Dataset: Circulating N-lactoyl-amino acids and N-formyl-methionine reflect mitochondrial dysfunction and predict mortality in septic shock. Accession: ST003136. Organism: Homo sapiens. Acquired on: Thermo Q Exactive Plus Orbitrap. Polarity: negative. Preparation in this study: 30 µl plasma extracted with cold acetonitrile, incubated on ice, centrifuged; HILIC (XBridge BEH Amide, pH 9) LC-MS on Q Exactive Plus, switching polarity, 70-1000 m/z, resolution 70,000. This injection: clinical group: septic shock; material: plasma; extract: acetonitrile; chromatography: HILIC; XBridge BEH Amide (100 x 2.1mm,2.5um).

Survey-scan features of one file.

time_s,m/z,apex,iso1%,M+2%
273,394.136,9.2e4,-,-
273,118.970,9.1e4,-,-
273,219.046,8.8e4,-,-
273,184.062,7.9e4,-,-
273,230.047,6.8e4,-,-
273,281.126,5.4e4,-,-
275,77.021,7.1e5,-,-
275,311.062,6.0e5,-,-
275,146.046,4.8e5,-,-
275,304.085,3.6e5,-,-
275,326.074,3.1e5,-,-
275,285.094,3.0e5,-,-
275,382.153,2.4e5,-,-
275,247.063,2.4e5,-,-
275,203.037,2.4e5,-,-
275,106.066,2.2e5,-,-
275,310.065,1.8e5,-,-
275,250.076,1.6e5,-,-
275,365.120,1.6e5,-,-
275,159.030,1.6e5,-,-
275,350.126,1.5e5,-,-
275,155.046,1.2e5,-,-
275,120.997,1.0e5,-,-
275,77.007,9.9e4,-,-
275,391.198,9.8e4,-,-
275,303.089,9.2e4,-,-
275,306.060,8.5e4,-,-
275,119.039,8.1e4,-,-
276,367.136,8.7e5,13,-
276,327.066,4.8e5,-,-
276,354.095,4.6e5,18,-
276,82.030,4.2e5,-,-
276,257.080,3.5e5,-,-
276,374.113,3.4e5,-,-
276,102.020,3.3e5,-,-
276,432.162,2.9e5,-,-
276,307.084,2.8e5,-,-
276,382.099,1.9e5,-,-
276,267.016,1.2e5,-,-
276,306.088,1.1e5,-,-
276,161.082,8.7e4,-,-
276,325.077,7.2e4,-,-
276,372.097,5.6e4,-,-
277,129.019,6.9e5,-,-
277,147.030,6.8e5,-,-
277,113.061,4.4e5,-,-
277,339.110,3.2e5,14,-
277,211.002,2.8e5,-,-
277,223.098,2.7e5,-,-
277,132.997,2.3e5,-,-
277,381.105,2.2e5,-,-
277,323.116,1.9e5,-,-
277,255.088,1.8e5,-,-
277,259.013,1.6e5,-,-
277,361.071,1.6e5,-,-
277,483.151,1.3e5,-,-
277,359.056,1.2e5,-,-
277,94.981,9.1e4,-,-
277,338.114,8.3e4,-,-
277,275.095,7.6e4,-,-
277,409.151,7.2e4,-,-
277,193.023,6.8e4,-,-
277,216.107,6.5e4,-,-
277,370.136,6.3e4,-,-
278,326.125,3.8e5,28,-
278,412.039,3.5e5,-,-
278,100.041,3.3e5,-,-
278,430.005,3.3e5,16,44
278,416.011,3.1e5,15,-
278,157.026,3.1e5,-,-
278,539.139,2.8e5,26,-
278,410.148,2.7e5,-,-
278,197.082,2.7e5,-,-
278,324.094,2.2e5,-,-
278,127.051,1.9e5,-,-
278,113.036,1.9e5,-,-
278,332.080,1.7e5,-,-
278,434.021,1.5e5,-,-
278,437.035,1.4e5,-,-
278,335.079,1.4e5,-,-
278,410.060,1.3e5,-,-
278,368.049,1.3e5,-,-
278,319.020,1.2e5,-,-
278,335.116,1.1e5,-,-
278,316.052,1.0e5,-,-
278,212.002,1.0e5,-,-
278,378.177,8.6e4,-,-
278,291.090,8.4e4,-,-
278,195.034,8.0e4,-,-
278,261.079,7.5e4,-,-
278,132.030,7.5e4,-,-
278,124.023,6.7e4,-,-
278,168.012,6.3e4,-,-
278,393.045,6.2e4,-,-
278,153.092,6.0e4,-,-
278,179.024,5.8e4,-,-
278,135.030,4.3e4,-,-
279,339.056,6.6e5,10,-
279,175.061,5.6e5,10,-
279,331.071,2.3e5,-,-
279,283.030,2.2e5,-,-
279,99.007,2.1e5,-,-
279,173.082,1.9e5,-,-
279,338.060,1.7e5,-,-
279,332.145,1.2e5,-,-
279,343.125,9.8e4,-,-
279,202.109,9.7e4,-,-
279,451.987,9.1e4,-,-
279,152.049,8.2e4,-,-
279,210.077,5.9e4,-,-
279,282.034,5.2e4,-,-
279,408.132,4.8e4,-,-
279,177.077,4.5e4,-,-
279,172.958,4.4e4,-,-
281,213.113,2.6e5,-,-
281,173.057,8.4e4,-,-
281,543.281,5.4e4,-,-
282,419.121,9.5e5,19,-
282,389.121,5.9e5,16,-
282,165.067,3.2e5,-,-
282,373.125,1.7e5,-,-
282,210.054,1.4e5,-,-
282,475.136,1.2e5,-,-
282,225.088,9.9e4,-,-
282,138.056,9.0e4,-,-
282,108.046,8.7e4,-,-
282,123.056,7.8e4,-,-
282,300.073,7.6e4,-,-
282,231.039,6.9e4,-,-
283,269.060,5.9e5,11,10
283,272.053,5.2e5,10,-
283,366.109,4.7e5,-,-
283,97.041,3.7e5,-,-
283,239.991,2.5e5,-,-
283,473.178,1.4e5,-,-
283,387.105,1.1e5,-,-
283,577.068,8.8e4,-,-
283,226.058,8.6e4,-,-
283,225.077,8.4e4,-,-
283,430.147,8.1e4,-,-
283,241.988,7.8e4,-,-
283,414.057,5.9e4,-,-
284,142.087,6.1e5,-,-
284,199.098,5.8e5,-,-
284,245.043,5.1e5,-,-
284,387.054,3.9e5,-,-
284,189.077,3.8e5,-,-
284,397.116,3.7e5,-,-
284,201.113,3.2e5,-,-
284,330.040,2.5e5,-,-
284,182.023,2.1e5,-,-
284,561.120,2.1e5,-,-
284,204.014,2.0e5,-,-
284,205.044,1.9e5,-,-
284,378.081,1.5e5,-,-
284,264.035,1.5e5,-,-
284,365.090,1.4e5,-,-
284,243.124,1.3e5,-,-
284,182.113,1.3e5,-,-
284,211.025,1.0e5,-,-
284,396.120,1.0e5,-,-
284,283.079,8.9e4,-,-
284,287.041,7.5e4,-,-
284,308.982,7.2e4,-,-
284,140.072,6.0e4,-,-
285,183.029,7.2e5,-,-
285,351.111,5.8e5,13,-
285,198.023,4.6e5,-,-
285,277.074,2.9e5,-,-
285,468.171,1.9e5,-,-
285,350.114,1.6e5,-,-
285,111.031,1.5e5,-,-
285,566.162,1.3e5,-,-
285,276.077,9.5e4,-,-
285,140.023,8.3e4,-,-
285,242.052,7.7e4,-,-
285,106.044,7.7e4,-,-
285,181.021,7.6e4,-,-
285,385.089,7.1e4,-,-
285,381.067,6.1e4,-,-
285,164.035,5.9e4,-,-
285,329.062,5.5e4,-,-
286,96.021,1.0e6,-,-
286,222.135,8.9e5,11,-
286,217.083,4.2e5,-,-
286,531.109,3.5e5,-,-
286,214.102,2.6e5,-,-
286,122.000,2.4e5,-,-
286,262.070,2.1e5,-,-
286,612.227,2.1e5,-,-
286,786.294,1.8e5,-,-
286,705.176,1.8e5,-,-
286,544.148,1.7e5,-,-
286,112.015,1.4e5,-,-
286,166.003,1.2e5,-,-
286,163.040,8.6e4,-,-
286,443.168,7.8e4,-,-
286,301.083,6.5e4,-,-
286,247.083,6.0e4,-,-
286,281.045,5.7e4,-,-
